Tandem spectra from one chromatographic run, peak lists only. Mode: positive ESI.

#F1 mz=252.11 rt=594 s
{"productMz": [59.0495,59.0606,85.0759,101.0597,111.0805,111.0915,113.0597,117.0548,123.0417,123.0802,136.0619,146.0813,175.1121,195.1012],
 "i": [142,25,45,48,36,25,57,81,68,62,999,64,23,48]}

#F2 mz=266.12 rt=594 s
{"productMz": [73.0283,89.0598,95.0235,95.0857,109.1012,123.0419,123.0803,132.0655,133.0863,144.0632,150.0775,209.0784,209.1168,226.0013],
 "i": [307,637,292,288,258,298,516,999,273,287,549,300,504,307]}

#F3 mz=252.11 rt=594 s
{"productMz": [59.0495,59.0605,85.0759,101.0598,113.0596,117.0546,123.0417,123.0804,125.0601,136.0619,146.0814,175.1119,193.0851,195.1010],
 "i": [158,37,50,46,42,89,66,67,37,999,58,37,45,47]}

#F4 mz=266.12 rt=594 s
{"productMz": [59.0606,73.0284,85.0761,89.0595,95.0855,101.0596,104.0706,109.1012,113.0596,123.0803,132.0654,133.0863,150.0778,209.0781],
 "i": [309,558,309,596,299,316,281,634,553,752,999,288,596,277]}

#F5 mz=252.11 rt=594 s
{"productMz": [57.0339,59.0495,85.0759,95.0856,101.0597,113.0597,117.0548,123.0418,123.0803,136.0619,146.0815,193.0848,193.1228,195.1011],
 "i": [23,154,39,40,42,47,102,80,64,999,55,42,53,54]}

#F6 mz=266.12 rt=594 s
{"productMz": [59.0607,73.0284,89.0596,95.0239,98.9842,109.1013,123.0802,124.0870,132.0658,150.0777,169.0862,209.0790,209.1170,226.0022],
 "i": [311,354,660,292,285,620,999,296,854,814,276,578,569,665]}

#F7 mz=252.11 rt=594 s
{"productMz": [59.0495,85.0761,109.1014,110.0716,111.0439,113.0596,117.0545,123.0416,123.0807,124.0873,136.0618,146.0813,193.0843,195.1001],
 "i": [160,41,24,27,23,51,97,84,79,23,999,65,42,46]}

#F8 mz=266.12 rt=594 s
{"productMz": [59.0606,73.0283,89.0597,95.0241,95.0853,109.1016,113.0595,121.1010,123.0416,123.0802,132.0654,150.0777,209.0789,209.1177],
 "i": [227,486,807,217,486,436,298,223,494,899,999,603,628,248]}

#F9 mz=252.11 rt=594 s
{"productMz": [59.0495,59.0606,85.0760,101.0599,112.0869,117.0547,123.0414,123.0804,136.0619,137.0579,146.0814,193.0844,193.1237,195.0999],
 "i": [142,57,47,45,21,61,78,59,999,43,61,54,44,23]}

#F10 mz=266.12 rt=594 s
{"productMz": [59.0494,73.0283,89.0597,98.9841,109.1013,121.1014,123.0419,123.0803,132.0655,144.0635,150.0776,209.0793,209.1174,226.0028],
 "i": [295,604,999,548,722,295,325,848,954,310,875,742,290,324]}

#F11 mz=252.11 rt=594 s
{"productMz": [59.0495,73.0284,101.0598,109.1011,111.0441,117.0547,121.1012,123.0419,123.0803,125.0602,136.0619,146.0815,193.0848,193.1228],
 "i": [137,25,43,50,24,64,23,88,75,37,999,43,55,49]}

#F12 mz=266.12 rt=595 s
{"productMz": [59.0605,73.0283,89.0598,109.0650,109.1012,121.0647,121.1013,123.0414,123.0803,132.0656,150.0777,207.1381,209.0790,226.0028],
 "i": [347,812,771,298,580,300,336,323,867,999,615,289,746,293]}

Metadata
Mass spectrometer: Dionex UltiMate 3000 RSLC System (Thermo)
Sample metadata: run type: standard; material: deoxyadenosine
Data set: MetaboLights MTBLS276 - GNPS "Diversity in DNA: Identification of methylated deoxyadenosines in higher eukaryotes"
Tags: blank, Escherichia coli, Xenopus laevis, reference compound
